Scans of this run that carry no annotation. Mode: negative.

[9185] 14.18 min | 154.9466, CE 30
59.0127:100 136.9358:3 154.9465:32

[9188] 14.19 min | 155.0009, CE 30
58.9834:1 59.0127:100 136.9357:4

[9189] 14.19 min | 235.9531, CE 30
59.0127:1 61.9557:2 61.9872:100 217.9091:4

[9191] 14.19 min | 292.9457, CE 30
232.9243:17 274.8807:100

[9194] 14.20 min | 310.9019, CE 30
232.9244:2 274.8808:100 292.8914:57

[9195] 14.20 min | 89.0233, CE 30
54.9104:1 57.0395:1 59.0128:1 64.9171:1 71.0128:2 89.0234:100

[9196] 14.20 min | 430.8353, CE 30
412.8249:100

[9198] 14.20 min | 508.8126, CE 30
227.0679:1 412.8252:5 472.6717:1 472.7949:1 490.8018:47 508.8126:100

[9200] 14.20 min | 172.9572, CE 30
76.9689:1 136.9356:1 154.9465:100 172.9572:14

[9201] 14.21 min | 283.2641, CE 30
201.0248:1 283.2641:100

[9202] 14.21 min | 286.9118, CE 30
232.9243:100

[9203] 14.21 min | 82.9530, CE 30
66.9581:4 82.9530:100

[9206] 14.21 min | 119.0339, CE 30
59.0424:58 61.9871:100 85.8845:72 94.0288:92 100.0427:61 101.0222:63

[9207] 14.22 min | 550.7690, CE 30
56.0637:1 121.1148:2 227.8530:3 227.8653:3 274.8813:7 278.2639:2 288.8250:1 355.9692:2 389.8937:2 508.8109:3 532.7584:58 532.8044:3 550.7692:100

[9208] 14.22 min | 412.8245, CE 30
82.9531:2 370.8677:1 394.8395:1 412.8247:100

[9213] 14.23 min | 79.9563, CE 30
61.0227:1 79.9564:100

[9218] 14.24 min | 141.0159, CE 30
50.0069:7 52.4231:7 59.0127:100 74.4579:6 96.8202:6 108.4711:8 137.8760:8

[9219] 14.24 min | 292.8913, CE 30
232.9244:17 274.8808:100 292.8914:25

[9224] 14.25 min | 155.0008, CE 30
58.9834:2 59.0127:100 59.0413:1 136.9358:4

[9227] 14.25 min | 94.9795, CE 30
76.9690:100 94.9796:26

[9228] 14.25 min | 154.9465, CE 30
58.9834:1 59.0127:100 136.9359:4 154.9465:37

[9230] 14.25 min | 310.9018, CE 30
232.9245:2 274.8809:100 292.8915:56

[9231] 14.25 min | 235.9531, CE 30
59.0127:1 61.9557:2 61.9872:100 217.9093:4

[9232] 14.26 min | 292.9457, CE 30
232.9244:17 274.8808:100

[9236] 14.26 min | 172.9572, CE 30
76.9688:1 136.9355:1 154.9465:100 172.9571:13

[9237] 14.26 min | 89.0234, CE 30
55.0323:1 64.9157:1 71.0127:2 85.8878:1 87.0078:1 89.0233:100

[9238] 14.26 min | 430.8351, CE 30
412.8247:100

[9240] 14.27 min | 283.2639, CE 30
201.0246:1 283.2640:100

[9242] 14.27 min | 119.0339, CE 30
52.5145:82 54.2436:100 56.2364:81 65.9388:83 66.0297:89 107.2798:76

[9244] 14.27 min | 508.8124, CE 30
412.8241:5 472.7928:1 490.8018:42 508.8124:100

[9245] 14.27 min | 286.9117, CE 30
232.9243:100

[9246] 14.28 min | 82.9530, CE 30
66.9582:3 82.9531:100

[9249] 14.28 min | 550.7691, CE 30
163.8983:2 227.8570:4 274.8814:10 296.8208:2 508.8117:4 532.7585:56 550.7692:100

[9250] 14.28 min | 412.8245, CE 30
82.9531:2 394.8394:1 412.8249:100

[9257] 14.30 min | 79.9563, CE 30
79.9563:100

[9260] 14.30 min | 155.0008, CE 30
58.9834:1 59.0127:100 136.9358:4

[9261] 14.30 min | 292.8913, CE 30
232.9243:16 274.8808:100 292.8914:25

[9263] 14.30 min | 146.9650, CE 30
52.8999:3 59.0722:3 59.7845:4 61.9872:100 65.3341:4 79.4388:4 82.4183:4 111.6090:3

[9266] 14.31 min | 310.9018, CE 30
232.9244:2 274.8808:100 292.8914:56

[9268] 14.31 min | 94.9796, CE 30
76.9255:1 76.9689:100 94.9796:27

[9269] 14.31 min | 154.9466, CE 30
59.0127:100 136.9359:4 154.9466:35

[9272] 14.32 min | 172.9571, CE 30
76.9689:1 136.9356:1 154.9465:100 172.9571:13

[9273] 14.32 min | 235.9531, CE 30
59.0127:2 61.9556:2 61.9872:100 217.9091:4

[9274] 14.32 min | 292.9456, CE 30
232.9242:17 274.8806:100

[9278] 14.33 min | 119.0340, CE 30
55.0419:66 60.3350:72 94.0289:100 95.1555:67 106.9556:65

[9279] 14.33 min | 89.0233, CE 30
71.0127:2 87.0076:2 89.0233:100

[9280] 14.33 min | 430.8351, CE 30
412.8248:100

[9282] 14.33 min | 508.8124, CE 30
227.0582:1 227.0704:1 300.0596:1 412.8249:4 472.7922:1 490.8018:41 508.8125:100

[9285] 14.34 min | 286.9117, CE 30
232.9243:100

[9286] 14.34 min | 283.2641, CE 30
201.0247:1 283.2640:100

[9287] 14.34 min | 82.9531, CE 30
66.9581:4 82.9530:100

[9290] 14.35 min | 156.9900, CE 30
59.0128:100 60.0161:2 61.0170:6 96.9752:2

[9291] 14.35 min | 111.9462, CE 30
60.0275:6 73.9411:6 79.9563:100

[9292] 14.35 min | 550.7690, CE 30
55.9012:1 209.1067:1 220.0389:1 256.8344:1 274.8804:8 300.0584:1 395.0943:1 532.7578:56 550.7690:100

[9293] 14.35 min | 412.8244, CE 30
82.9531:2 370.8679:1 412.8248:100

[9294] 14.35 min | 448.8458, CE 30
370.8683:1 412.8249:100

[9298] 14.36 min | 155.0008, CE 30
59.0127:100 136.9358:3

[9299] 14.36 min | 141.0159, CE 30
54.0028:6 59.0127:100 70.0965:6 75.0074:6 110.1005:7 126.8510:7

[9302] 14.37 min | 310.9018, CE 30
232.9241:2 274.8807:100 292.8913:56

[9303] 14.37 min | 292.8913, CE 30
232.9244:17 274.8807:100 292.8913:26

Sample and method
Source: Mus musculus
Instrument: Thermo Q Exactive HF-X Orbitrap
Study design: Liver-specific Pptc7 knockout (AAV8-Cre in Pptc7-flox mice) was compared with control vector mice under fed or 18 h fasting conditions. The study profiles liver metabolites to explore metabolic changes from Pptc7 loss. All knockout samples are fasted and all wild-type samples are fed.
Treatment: fasting 18 h
Method: HILIC negative mode
Extract: acetonitrile/methanol/water 4/4/2
Material: Liver
Genotype: hepatic Pptc7 knockout
Dataset: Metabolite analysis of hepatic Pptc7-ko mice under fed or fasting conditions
